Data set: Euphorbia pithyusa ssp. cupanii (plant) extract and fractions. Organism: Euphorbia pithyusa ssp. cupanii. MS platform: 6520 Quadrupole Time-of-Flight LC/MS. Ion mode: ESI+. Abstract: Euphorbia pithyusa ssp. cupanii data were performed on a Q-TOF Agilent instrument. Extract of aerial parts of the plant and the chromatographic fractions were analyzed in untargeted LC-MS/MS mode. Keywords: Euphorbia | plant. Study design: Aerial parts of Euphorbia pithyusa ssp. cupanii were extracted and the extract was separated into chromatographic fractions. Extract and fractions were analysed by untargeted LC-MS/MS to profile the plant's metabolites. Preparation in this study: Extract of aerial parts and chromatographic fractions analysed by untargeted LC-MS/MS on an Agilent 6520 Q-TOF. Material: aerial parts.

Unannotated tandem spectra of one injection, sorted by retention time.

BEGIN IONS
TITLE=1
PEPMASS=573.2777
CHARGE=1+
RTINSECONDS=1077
77.051 35
105.084 52
181.121 40
195.137 96
197.153 54
201.111 48
203.125 33
210.159 100
211.129 33
211.141 45
223.132 93
225.188 47
239.959 26
277.183 29
295.190 33
317.178 30
391.216 31
513.251 47
END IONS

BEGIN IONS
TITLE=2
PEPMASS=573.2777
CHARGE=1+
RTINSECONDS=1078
53.030 22
57.078 29
81.080 59
131.093 24
175.123 49
183.128 36
201.102 40
238.147 22
239.194 98
267.187 32
279.126 63
295.185 32
317.168 31
391.199 42
513.234 100
513.249 57
535.757 23
541.333 35
END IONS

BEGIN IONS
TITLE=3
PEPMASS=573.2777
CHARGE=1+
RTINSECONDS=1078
97.035 88
97.042 43
147.090 38
162.107 58
173.110 36
175.122 41
181.111 38
194.119 43
197.109 53
203.114 68
211.123 56
223.085 40
243.183 71
253.170 48
313.192 43
391.203 53
415.254 47
513.227 100
END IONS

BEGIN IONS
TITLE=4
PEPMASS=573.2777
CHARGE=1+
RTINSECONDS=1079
139.085 76
147.092 50
159.093 83
167.095 22
169.112 52
173.110 43
179.095 46
179.109 27
187.123 53
234.149 64
252.165 58
252.192 37
252.205 28
253.171 100
259.160 50
313.194 26
391.199 77
513.235 34
END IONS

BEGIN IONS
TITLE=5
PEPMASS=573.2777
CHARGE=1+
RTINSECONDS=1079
57.044 66
57.051 27
147.095 37
167.102 31
175.129 41
201.111 37
209.114 25
209.151 20
225.149 33
225.185 32
235.131 25
237.112 20
237.188 26
245.157 28
252.171 22
317.176 62
391.218 100
513.255 31
END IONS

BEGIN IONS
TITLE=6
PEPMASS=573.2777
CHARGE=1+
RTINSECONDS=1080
57.079 41
77.051 47
107.104 50
133.083 29
167.102 27
194.125 100
195.099 32
197.116 36
201.105 77
205.121 39
211.157 27
224.100 47
251.164 92
277.182 27
313.203 70
317.177 36
391.218 99
513.249 37
END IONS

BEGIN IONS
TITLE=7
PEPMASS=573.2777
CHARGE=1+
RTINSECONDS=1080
105.048 26
169.119 35
183.136 24
195.135 45
197.151 20
201.146 18
203.107 16
235.170 17
237.147 18
253.179 100
253.210 17
279.160 40
295.199 23
317.177 23
391.213 21
513.258 46
514.261 20
573.277 62
END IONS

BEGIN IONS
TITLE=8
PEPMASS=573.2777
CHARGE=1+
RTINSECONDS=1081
55.065 100
105.047 71
143.100 47
169.123 34
175.130 42
193.123 34
201.109 40
211.132 72
229.143 41
235.166 56
237.148 47
252.176 37
253.184 48
273.144 34
295.192 46
391.230 34
513.259 100
573.271 50
END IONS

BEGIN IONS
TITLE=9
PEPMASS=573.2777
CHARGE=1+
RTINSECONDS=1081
57.079 51
79.066 91
85.081 31
95.100 58
188.136 44
211.133 38
234.159 77
250.192 50
253.181 59
253.195 21
274.177 44
274.189 27
295.193 45
295.205 24
391.216 23
415.273 29
513.255 100
513.266 83
END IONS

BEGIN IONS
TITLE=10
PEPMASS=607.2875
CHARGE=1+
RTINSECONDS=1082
357.152 14
463.237 34
473.241 12
473.261 17
473.276 12
474.235 30
475.244 26
486.237 15
491.235 16
491.250 12
506.254 15
519.271 96
519.312 18
547.266 100
547.283 32
579.292 36
579.330 12
607.289 62
END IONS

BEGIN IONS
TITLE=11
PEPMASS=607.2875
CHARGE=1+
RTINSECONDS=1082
419.255 19
446.239 18
447.248 25
461.223 15
463.270 11
474.235 31
475.237 30
475.276 12
477.257 38
517.216 16
519.232 13
519.269 66
519.289 24
547.267 100
547.293 18
579.297 52
590.085 14
607.291 70
END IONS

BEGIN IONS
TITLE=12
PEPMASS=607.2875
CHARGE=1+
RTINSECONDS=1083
198.254 16
418.206 30
418.242 24
418.254 18
445.229 22
446.245 15
447.234 47
475.240 30
475.282 23
491.275 27
519.269 90
519.288 28
547.263 100
547.290 30
579.291 48
579.312 26
589.289 33
607.284 62
END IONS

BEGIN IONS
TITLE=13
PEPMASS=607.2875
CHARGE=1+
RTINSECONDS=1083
139.046 9
333.252 12
474.209 16
475.216 19
506.237 29
519.205 11
519.241 45
519.264 9
532.217 10
547.238 100
547.258 29
547.282 8
548.236 21
551.279 11
579.259 29
579.279 16
580.259 10
607.279 18
END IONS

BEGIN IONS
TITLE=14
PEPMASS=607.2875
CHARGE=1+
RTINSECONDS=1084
417.236 11
446.241 12
447.242 22
459.240 26
461.176 15
474.229 10
491.272 21
506.263 17
519.267 62
519.285 26
521.279 11
547.263 100
547.301 11
552.299 11
561.276 26
579.293 99
579.320 18
607.288 64
END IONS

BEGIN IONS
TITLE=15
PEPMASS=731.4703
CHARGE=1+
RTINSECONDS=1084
69.079 69
69.086 38
74.099 40
79.027 76
171.118 67
263.145 100
263.156 63
303.181 50
315.219 33
331.211 48
375.207 47
391.200 67
475.290 43
497.315 48
513.316 39
527.329 72
559.354 37
573.372 68
END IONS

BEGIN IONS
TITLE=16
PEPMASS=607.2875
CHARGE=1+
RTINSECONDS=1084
239.146 12
391.203 9
430.220 15
431.249 9
446.227 11
446.242 15
461.220 18
461.241 12
473.263 13
475.235 14
478.295 9
519.232 11
519.272 37
547.267 41
547.288 23
579.295 47
579.319 13
607.287 100
END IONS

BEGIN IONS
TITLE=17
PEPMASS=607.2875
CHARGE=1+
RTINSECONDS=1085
208.761 19
305.159 16
363.204 17
419.254 19
431.255 20
432.225 19
433.231 29
445.233 23
474.236 21
475.245 14
507.252 16
518.256 17
519.270 30
533.277 19
547.266 100
547.297 18
579.292 45
607.290 58
END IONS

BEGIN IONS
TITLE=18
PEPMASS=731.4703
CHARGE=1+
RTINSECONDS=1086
67.065 90
85.074 37
105.086 52
211.081 89
315.218 32
389.221 30
389.255 45
405.220 37
445.286 33
475.295 30
519.321 50
527.323 100
531.262 37
563.354 33
581.328 31
587.386 44
611.390 41
667.419 35
END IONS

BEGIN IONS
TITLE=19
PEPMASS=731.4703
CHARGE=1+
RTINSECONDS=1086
227.791 46
317.192 93
332.219 77
339.207 55
363.208 97
363.223 44
375.202 61
375.213 60
407.231 42
445.285 100
448.269 53
512.071 36
541.340 57
555.323 42
555.362 46
573.369 54
605.365 39
667.409 72
END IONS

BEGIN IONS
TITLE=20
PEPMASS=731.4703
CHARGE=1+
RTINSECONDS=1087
119.101 48
135.060 47
139.052 100
223.151 28
279.179 42
280.152 72
319.210 26
351.208 29
391.269 39
415.237 35
459.264 34
459.291 41
461.243 35
463.295 52
477.272 41
527.327 74
557.386 31
651.409 29
END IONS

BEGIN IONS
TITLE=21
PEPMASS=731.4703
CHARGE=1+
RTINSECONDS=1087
79.024 52
155.039 75
198.210 36
253.112 48
255.150 53
263.135 51
311.159 41
320.169 39
405.234 59
407.251 54
409.191 42
435.242 36
475.282 51
501.292 100
517.320 74
527.303 91
621.353 36
685.400 47
END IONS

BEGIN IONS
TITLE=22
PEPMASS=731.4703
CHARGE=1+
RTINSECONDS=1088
57.042 40
79.064 47
109.112 38
123.127 66
123.137 42
195.109 40
284.221 37
321.175 74
333.176 35
415.218 52
463.283 35
527.311 100
571.340 57
571.360 34
573.352 44
573.375 36
627.395 98
651.395 42
END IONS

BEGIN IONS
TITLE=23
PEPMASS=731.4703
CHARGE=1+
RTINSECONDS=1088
109.116 82
138.043 49
195.121 80
221.137 61
252.201 91
261.165 60
335.174 54
363.244 56
393.253 50
405.256 45
415.310 51
431.276 38
469.319 58
487.297 100
505.305 38
527.332 60
528.330 57
581.378 43
END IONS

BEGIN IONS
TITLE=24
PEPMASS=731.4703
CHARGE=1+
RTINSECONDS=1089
57.041 43
79.062 54
147.092 34
225.083 34
259.175 43
279.132 46
311.157 100
331.199 56
333.207 32
337.205 39
357.176 35
433.258 47
463.232 34
463.269 34
527.299 34
555.335 42
587.362 34
685.407 35
END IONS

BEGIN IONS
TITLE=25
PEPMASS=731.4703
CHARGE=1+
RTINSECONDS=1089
67.063 60
83.060 70
94.049 47
97.075 67
97.081 43
138.036 68
189.135 45
221.128 55
251.138 77
251.150 43
389.241 76
459.282 51
501.296 52
504.320 54
527.301 100
555.341 51
587.328 55
679.424 50
END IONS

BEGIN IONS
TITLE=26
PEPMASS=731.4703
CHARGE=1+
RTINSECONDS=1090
79.027 85
211.078 50
247.152 49
269.156 65
311.166 47
317.193 42
324.214 62
335.172 100
373.226 52
379.277 63
447.260 87
447.277 44
463.297 49
487.289 72
487.302 44
505.369 47
627.418 68
685.460 89
END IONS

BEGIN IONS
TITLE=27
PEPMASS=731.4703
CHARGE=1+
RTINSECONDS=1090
55.063 68
139.047 53
192.161 87
239.100 49
263.137 53
351.188 64
389.237 69
428.228 52
445.274 78
458.311 66
475.281 74
485.297 84
487.285 51
573.344 65
581.355 86
627.402 48
639.354 100
685.406 56
END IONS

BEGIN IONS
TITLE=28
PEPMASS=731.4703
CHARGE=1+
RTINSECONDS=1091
147.131 64
155.124 47
179.087 77
179.127 54
211.077 54
257.196 100
331.213 74
349.224 50
363.205 51
374.234 69
377.226 66
391.233 68
446.295 55
459.298 47
517.305 79
527.330 97
545.345 53
573.374 58
END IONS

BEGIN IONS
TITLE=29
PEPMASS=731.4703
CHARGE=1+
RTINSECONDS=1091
219.185 29
251.135 39
261.154 69
263.134 34
287.170 100
287.189 42
331.198 45
335.160 28
375.191 56
392.222 28
487.276 49
500.352 33
575.298 38
581.354 45
589.343 46
651.391 47
651.414 28
667.386 29
END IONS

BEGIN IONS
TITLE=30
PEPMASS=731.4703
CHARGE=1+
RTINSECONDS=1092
81.083 31
136.065 16
139.053 20
157.063 14
207.117 100
207.128 20
211.066 15
237.132 20
243.191 13
335.210 22
337.220 14
347.210 15
417.257 20
423.264 13
503.285 13
557.372 14
581.373 22
599.349 16
END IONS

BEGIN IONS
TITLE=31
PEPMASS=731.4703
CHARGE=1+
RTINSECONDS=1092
69.005 95
79.065 62
109.115 97
137.110 100
143.123 50
240.121 69
263.149 65
279.176 51
307.174 67
389.259 73
391.238 61
493.308 56
503.323 80
541.340 70
542.345 99
543.356 50
581.373 66
593.415 63
END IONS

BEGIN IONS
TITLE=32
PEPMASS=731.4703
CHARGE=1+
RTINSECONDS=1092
139.053 58
169.064 63
217.155 56
223.151 100
263.149 63
267.139 85
333.229 76
335.169 60
352.239 69
387.244 61
403.275 65
413.218 56
435.264 80
487.292 55
503.328 82
527.325 58
567.375 56
573.369 60
END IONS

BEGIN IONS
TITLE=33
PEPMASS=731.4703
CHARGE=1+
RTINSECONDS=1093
211.076 69
211.116 43
225.131 74
225.143 45
263.143 38
299.257 38
333.231 39
335.172 42
372.253 43
405.248 37
405.294 54
407.268 100
415.230 50
443.302 33
487.294 50
527.328 60
541.348 54
645.375 45
END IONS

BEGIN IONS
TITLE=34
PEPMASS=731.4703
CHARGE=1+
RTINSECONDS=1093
207.121 43
263.146 53
279.144 56
309.186 43
357.192 60
387.238 56
389.256 93
403.273 69
405.245 51
431.266 52
464.305 42
487.297 56
501.314 56
515.363 43
527.327 55
573.373 100
581.369 41
685.430 55
END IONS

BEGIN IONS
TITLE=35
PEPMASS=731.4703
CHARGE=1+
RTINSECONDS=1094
95.064 32
97.076 60
179.161 43
183.117 37
223.152 45
261.205 34
263.147 71
281.238 33
311.168 41
319.212 34
333.228 32
405.283 51
445.283 41
487.296 100
501.311 36
527.328 52
573.370 62
599.342 30
END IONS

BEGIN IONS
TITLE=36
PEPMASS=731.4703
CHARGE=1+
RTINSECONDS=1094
79.025 53
205.126 50
207.108 42
263.137 46
263.170 56
281.146 42
331.194 36
333.206 37
335.145 34
375.186 33
463.270 55
475.271 50
487.269 57
491.260 42
527.298 100
527.310 93
573.351 54
643.375 33
END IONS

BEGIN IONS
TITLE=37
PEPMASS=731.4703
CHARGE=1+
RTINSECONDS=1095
55.029 50
82.086 83
93.084 66
145.116 80
155.126 53
171.132 50
263.149 76
281.156 64
309.192 68
445.285 58
447.261 57
469.283 50
487.293 54
497.315 82
515.328 49
527.329 100
573.371 70
699.442 52
END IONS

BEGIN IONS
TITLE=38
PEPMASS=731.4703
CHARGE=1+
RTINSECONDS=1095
79.028 87
139.052 52
180.059 59
220.168 42
223.148 54
333.229 92
389.257 51
435.256 58
435.266 50
447.234 48
447.264 63
463.296 100
475.294 39
501.309 43
527.330 50
555.351 43
573.368 57
605.357 59
END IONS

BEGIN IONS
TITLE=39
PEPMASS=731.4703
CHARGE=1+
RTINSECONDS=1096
55.062 48
109.108 51
167.076 55
207.109 62
209.126 49
257.161 52
267.133 52
295.157 47
303.166 45
321.180 54
371.228 56
389.241 59
463.274 54
487.270 50
503.300 100
527.308 97
555.338 56
573.344 60
END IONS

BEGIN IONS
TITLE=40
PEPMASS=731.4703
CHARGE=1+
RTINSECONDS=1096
79.027 48
79.068 43
80.035 24
120.068 29
207.118 31
263.146 90
263.160 28
267.140 27
333.227 74
391.235 51
423.257 26
435.264 34
487.294 46
489.315 25
513.351 28
527.328 100
527.347 33
527.851 27
END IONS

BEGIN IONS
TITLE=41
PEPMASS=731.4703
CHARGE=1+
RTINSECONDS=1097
121.109 25
129.080 27
163.115 30
257.151 39
315.163 28
332.203 43
333.213 44
335.197 31
389.235 35
417.278 25
447.244 54
487.274 100
527.303 74
541.322 41
573.349 25
599.325 59
639.360 41
667.369 30
END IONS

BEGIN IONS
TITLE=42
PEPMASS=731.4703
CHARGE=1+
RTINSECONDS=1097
123.095 59
138.045 33
153.067 35
207.117 72
223.148 33
263.147 42
303.182 61
333.227 52
405.289 35
415.242 53
435.263 42
457.283 35
497.312 41
503.326 100
527.328 45
573.365 73
645.401 58
645.415 43
END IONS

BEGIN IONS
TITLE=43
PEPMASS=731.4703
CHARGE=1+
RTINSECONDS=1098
79.024 40
207.110 45
343.189 25
351.224 43
359.192 30
389.238 31
431.246 27
447.244 40
463.274 30
487.275 100
487.297 35
501.303 34
527.315 28
543.331 31
555.340 42
571.331 38
573.345 29
639.356 37
END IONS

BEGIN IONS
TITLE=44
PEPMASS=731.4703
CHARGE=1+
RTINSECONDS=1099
93.081 16
153.076 17
261.121 31
301.149 16
341.220 19
363.187 18
378.252 19
423.249 26
447.238 25
463.273 17
487.274 100
527.305 27
527.323 17
569.356 20
573.343 24
573.354 28
599.326 20
643.353 16
END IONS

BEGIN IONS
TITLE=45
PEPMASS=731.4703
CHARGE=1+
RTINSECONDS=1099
141.084 55
181.100 43
207.122 50
221.141 68
247.152 75
263.149 82
303.180 55
333.230 82
337.186 43
401.257 54
407.268 52
446.291 43
447.261 76
475.293 50
487.296 100
527.330 48
541.347 44
555.366 75
END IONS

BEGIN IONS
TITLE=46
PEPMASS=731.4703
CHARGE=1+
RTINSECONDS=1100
83.062 45
121.115 33
211.113 30
251.149 25
263.146 43
263.222 35
331.214 46
335.167 64
447.269 50
447.281 30
463.293 29
487.298 100
487.315 27
515.326 33
527.328 37
541.345 26
571.357 25
573.368 48
END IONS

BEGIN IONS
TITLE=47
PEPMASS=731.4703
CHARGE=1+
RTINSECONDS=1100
133.075 60
207.110 61
235.146 35
263.138 91
279.134 38
363.187 36
445.265 48
447.246 87
463.280 37
487.278 100
503.307 71
503.320 34
527.304 77
555.339 98
559.295 44
575.331 39
587.364 50
655.425 61
END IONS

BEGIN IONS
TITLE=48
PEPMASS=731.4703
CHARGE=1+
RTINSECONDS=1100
79.027 76
131.098 46
138.043 57
167.085 57
247.148 47
251.149 34
311.168 33
333.229 40
447.262 100
487.296 90
487.311 33
527.328 84
527.354 32
541.348 42
555.355 31
555.373 31
573.371 37
643.375 37
END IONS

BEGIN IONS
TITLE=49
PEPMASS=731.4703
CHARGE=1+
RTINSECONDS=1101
79.023 34
95.020 40
167.078 39
207.108 83
239.202 38
301.153 57
331.197 33
349.246 56
365.205 36
389.210 37
393.233 34
419.242 69
447.245 64
487.283 76
501.290 41
527.303 92
541.323 59
573.345 100
END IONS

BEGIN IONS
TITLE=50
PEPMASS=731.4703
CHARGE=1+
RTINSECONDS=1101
67.061 25
91.063 25
138.040 83
279.130 39
311.154 27
333.212 58
381.232 23
389.242 23
431.252 23
447.253 22
463.271 26
487.276 40
527.305 100
541.320 21
569.352 23
583.358 28
599.356 22
627.396 24
END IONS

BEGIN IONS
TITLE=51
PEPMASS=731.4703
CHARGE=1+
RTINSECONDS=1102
95.098 30
223.078 30
225.094 32
263.150 54
311.171 24
333.229 25
335.166 25
359.207 31
447.266 35
485.319 28
487.298 100
487.323 24
503.329 29
527.334 29
541.346 40
555.360 31
593.414 30
595.357 24
END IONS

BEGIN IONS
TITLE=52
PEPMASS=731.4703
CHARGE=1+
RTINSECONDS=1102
121.117 41
122.049 46
169.140 26
179.056 28
205.104 24
261.164 27
263.152 28
362.184 36
375.279 24
389.258 52
405.252 32
447.268 27
485.316 35
487.295 59
487.313 32
527.328 100
581.335 34
599.356 29
END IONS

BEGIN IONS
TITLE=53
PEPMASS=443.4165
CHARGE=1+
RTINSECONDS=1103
55.065 46
59.060 71
79.065 33
81.082 84
95.100 48
97.115 53
107.100 95
109.112 64
109.119 36
119.099 98
123.132 70
127.126 61
133.116 31
135.136 52
147.133 100
149.149 36
161.151 40
169.119 38
END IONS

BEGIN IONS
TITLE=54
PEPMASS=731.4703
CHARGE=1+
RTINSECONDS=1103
79.024 86
79.031 43
139.047 35
139.119 47
207.111 54
287.109 60
294.159 32
303.183 38
463.274 59
472.290 35
487.279 82
503.266 38
505.318 30
527.308 100
527.326 36
639.350 77
645.364 32
685.434 30
END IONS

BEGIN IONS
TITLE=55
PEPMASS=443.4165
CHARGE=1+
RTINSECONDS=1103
69.079 68
79.064 28
81.080 30
95.096 100
95.105 31
97.072 24
99.089 41
107.097 51
107.103 18
109.111 85
109.119 23
111.125 33
119.094 49
121.109 44
123.128 71
131.094 49
137.143 41
296.262 42
END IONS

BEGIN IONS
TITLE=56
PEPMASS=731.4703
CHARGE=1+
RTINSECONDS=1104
138.038 48
149.067 36
207.107 56
212.153 39
263.134 55
407.254 49
409.243 52
423.247 37
435.240 48
437.224 43
443.256 75
447.245 60
457.270 33
461.261 39
527.309 73
539.345 44
573.347 100
697.430 30
END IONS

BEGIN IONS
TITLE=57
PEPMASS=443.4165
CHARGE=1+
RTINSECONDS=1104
81.080 73
83.094 73
95.094 100
95.105 32
105.078 19
107.093 41
109.112 77
121.112 30
123.126 27
131.095 26
131.103 17
133.110 51
145.113 21
147.128 18
149.141 37
159.127 24
175.159 38
203.191 25
END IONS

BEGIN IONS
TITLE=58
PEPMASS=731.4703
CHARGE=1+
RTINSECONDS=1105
93.082 46
138.038 92
209.127 63
211.068 54
263.137 46
265.153 47
335.161 84
369.217 46
403.213 53
447.244 91
463.279 82
485.301 48
487.279 92
503.317 49
515.347 56
573.351 100
581.351 52
611.365 47
END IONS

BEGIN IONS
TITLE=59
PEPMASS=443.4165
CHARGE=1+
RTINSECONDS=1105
69.078 14
81.079 32
93.079 26
95.095 46
107.095 74
107.106 16
109.110 16
121.111 100
121.134 13
123.128 34
133.111 59
137.142 15
141.138 23
147.125 19
158.119 13
189.175 19
294.204 14
297.266 18
END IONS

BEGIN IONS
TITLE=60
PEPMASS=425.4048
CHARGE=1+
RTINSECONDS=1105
69.079 66
73.074 75
73.091 14
81.079 78
93.079 68
95.094 93
95.104 21
133.112 100
133.133 19
145.110 36
145.124 13
149.143 60
171.126 34
189.174 18
250.202 13
257.239 28
337.303 12
368.311 19
END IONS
